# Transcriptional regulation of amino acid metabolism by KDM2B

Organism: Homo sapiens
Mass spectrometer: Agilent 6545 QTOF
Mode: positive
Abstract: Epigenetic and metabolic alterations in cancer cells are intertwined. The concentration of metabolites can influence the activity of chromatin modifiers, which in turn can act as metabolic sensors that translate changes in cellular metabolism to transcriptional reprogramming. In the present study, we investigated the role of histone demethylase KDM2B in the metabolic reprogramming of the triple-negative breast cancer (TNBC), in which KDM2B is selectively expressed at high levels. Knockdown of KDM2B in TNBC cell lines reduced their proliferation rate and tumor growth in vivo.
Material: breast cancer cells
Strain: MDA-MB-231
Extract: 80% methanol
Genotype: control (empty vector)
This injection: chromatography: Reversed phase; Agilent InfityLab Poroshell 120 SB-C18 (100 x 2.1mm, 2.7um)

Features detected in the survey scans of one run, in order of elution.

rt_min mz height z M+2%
9.19 81.0704 6.5e5 - -
9.19 248.2024 3.2e5 - -
9.19 810.4053 2.6e5 - -
9.19 563.7979 2.0e5 2 -
9.19 465.3767 1.6e5 - -
9.19 346.1855 1.6e5 - -
9.20 250.1279 2.1e5 - -
9.20 209.2007 2.0e5 - -
9.20 236.1485 2.0e5 - -
9.20 360.2372 1.8e5 - -
9.21 344.2537 5.4e5 1 -
9.21 575.2922 2.4e5 2 -
9.22 215.0696 6.6e5 1 -
9.22 515.1685 2.4e5 1 -
9.24 720.3741 1.1e6 3 -
9.24 936.1557 4.6e5 3 -
9.24 536.2935 4.0e5 2 -
9.24 303.2268 2.6e5 - -
9.24 582.6530 2.2e5 3 -
9.26 562.2983 1.4e6 - -
9.26 562.4976 1.2e6 - -
9.26 702.3698 1.1e6 2 -
9.26 562.0972 8.0e5 1 -
9.26 562.7000 6.2e5 - -
9.26 562.8994 2.7e5 - -
9.26 453.3420 2.6e5 1 -
9.26 468.7489 2.4e5 3 -
9.26 173.1167 1.5e5 - -
9.27 761.1944 5.2e5 1 16
9.27 468.9175 2.4e5 - -
9.28 608.3845 1.5e6 1 7
9.28 381.1000 1.3e6 2 -
9.28 313.2084 1.1e6 2 -
9.28 809.0795 9.4e5 3 -
9.28 745.7125 7.0e5 3 -
9.28 169.0854 2.6e5 - -
9.28 322.0997 1.9e5 - -
9.29 304.6955 2.1e5 2 -
9.29 229.1905 2.0e5 - -
9.30 814.4096 2.6e5 3 -
9.31 103.0754 1.1e6 - -
9.31 222.2057 4.2e5 - -
9.31 262.2004 3.3e5 1 -
9.31 781.4437 1.8e5 1 -
9.33 642.1885 1.4e6 1 10
9.34 172.9766 7.8e5 - -
9.35 205.0026 6.1e5 - -
9.35 155.1175 2.7e5 - -
9.35 290.5971 1.6e5 3 -
9.36 311.1215 4.4e5 - -
9.37 515.1682 2.7e5 1 -
9.39 262.1643 2.7e5 1 -
9.39 355.2198 2.3e5 2 -
9.40 299.1482 8.1e5 - -
9.40 316.1750 5.6e5 1 -
9.40 344.2054 4.0e5 1 -
9.40 370.2017 1.7e5 1 -
9.40 1121.7873 1.5e5 1 -
9.41 1122.1887 1.9e5 - -
9.41 1121.9855 1.5e5 - -
9.43 228.1591 3.7e5 - -
9.44 632.5698 2.4e5 2 -
9.44 273.2162 1.7e5 - -
9.44 503.2678 1.6e5 3 -
9.46 169.1333 4.8e5 - -
9.46 202.1434 3.8e5 1 -
9.46 184.1326 2.6e5 - -
9.46 632.3173 1.9e5 2 -
9.47 321.5972 5.8e5 - -
9.47 346.2220 4.2e5 1 -
9.47 247.2008 3.0e5 - -
9.47 288.1798 2.8e5 - -
9.47 234.1330 1.9e5 - -
9.48 366.2008 1.3e6 1 4
9.48 111.0805 1.8e5 - -
9.48 139.1115 1.7e5 - -
9.49 245.1376 5.0e5 - -
9.49 280.1749 4.8e5 1 -
9.49 262.2006 2.3e5 - -
9.49 227.1272 2.2e5 - -
9.52 135.0802 7.2e5 - -
9.52 251.1844 2.2e5 - -
9.53 792.4520 3.3e5 2 -
9.53 325.1212 3.0e5 1 -
9.55 335.2213 1.5e6 2 -
9.55 611.2725 8.5e5 2 -
9.55 652.4115 4.7e5 1 -
9.55 326.7089 1.7e5 2 -
9.56 101.0962 3.9e5 - -
9.56 619.2709 2.6e5 2 -
9.57 295.9410 8.2e5 3 -
9.57 107.0704 5.7e5 - -
9.57 252.1968 4.4e5 - -
9.57 443.4078 2.7e5 2 -
9.57 320.2056 2.3e5 - -
9.57 292.1748 1.7e5 - -
9.59 285.2654 3.7e5 3 -
9.59 381.1107 2.9e5 1 -
9.60 775.4143 1.6e5 3 -
9.60 398.1733 1.5e5 1 -
